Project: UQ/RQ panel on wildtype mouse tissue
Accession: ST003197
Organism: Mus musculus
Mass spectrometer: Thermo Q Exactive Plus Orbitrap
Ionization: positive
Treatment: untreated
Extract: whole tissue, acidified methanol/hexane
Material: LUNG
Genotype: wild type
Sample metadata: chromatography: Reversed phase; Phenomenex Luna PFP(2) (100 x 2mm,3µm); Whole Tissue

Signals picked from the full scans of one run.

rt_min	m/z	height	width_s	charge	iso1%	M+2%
4.31	877.577	5.4e4	15	-	-	-
4.31	847.630	5.2e4	14	-	-	-
4.31	666.479	5.1e4	4	-	-	-
4.31	601.515	5.1e4	15	1	33	-
4.31	633.504	5.0e4	12	-	-	-
4.31	729.523	5.0e4	11	-	-	-
4.31	865.677	4.8e4	5	-	-	-
4.31	738.633	4.8e4	10	-	-	-
4.31	782.661	4.8e4	4	-	-	-
4.31	673.489	4.7e4	2	-	-	-
4.31	771.602	4.4e4	10	-	-	-
4.31	901.676	4.3e4	9	-	-	-
4.31	644.516	4.2e4	2	-	-	-
4.31	954.729	4.1e4	12	-	-	-
4.31	659.526	4.1e4	15	-	-	-
4.31	849.580	3.9e4	12	-	-	-
4.31	667.394	3.5e4	22	-	-	-
4.31	802.490	3.3e4	23	-	-	-
4.31	726.600	3.2e4	5	-	-	-
4.31	618.424	3.2e4	3	-	-	-
4.31	783.638	2.9e4	4	-	-	-
4.31	996.687	2.8e4	15	-	-	-
4.31	624.571	2.7e4	6	-	-	-
4.31	781.506	2.6e4	8	-	-	-
4.31	750.625	2.5e4	3	-	-	-
4.32	846.635	5.7e4	9	-	-	-
4.32	721.054	3.4e4	10	-	-	-
4.32	977.703	3.3e4	12	1	74	-
4.32	629.609	3.2e4	13	-	-	-
4.32	751.056	2.3e4	7	-	-	-
4.34	807.632	5.2e4	4	-	-	-
4.34	702.524	4.2e4	7	-	-	-
4.34	804.623	4.1e4	4	-	-	-
4.34	851.709	4.0e4	4	-	-	-
4.34	790.654	3.3e4	5	-	-	-
4.34	650.550	3.0e4	10	-	-	-
4.36	604.447	4.6e4	4	-	-	-
4.36	843.622	4.4e4	6	1	66	-
4.36	715.441	2.4e4	9	-	-	-
4.36	678.578	2.3e4	6	-	-	-
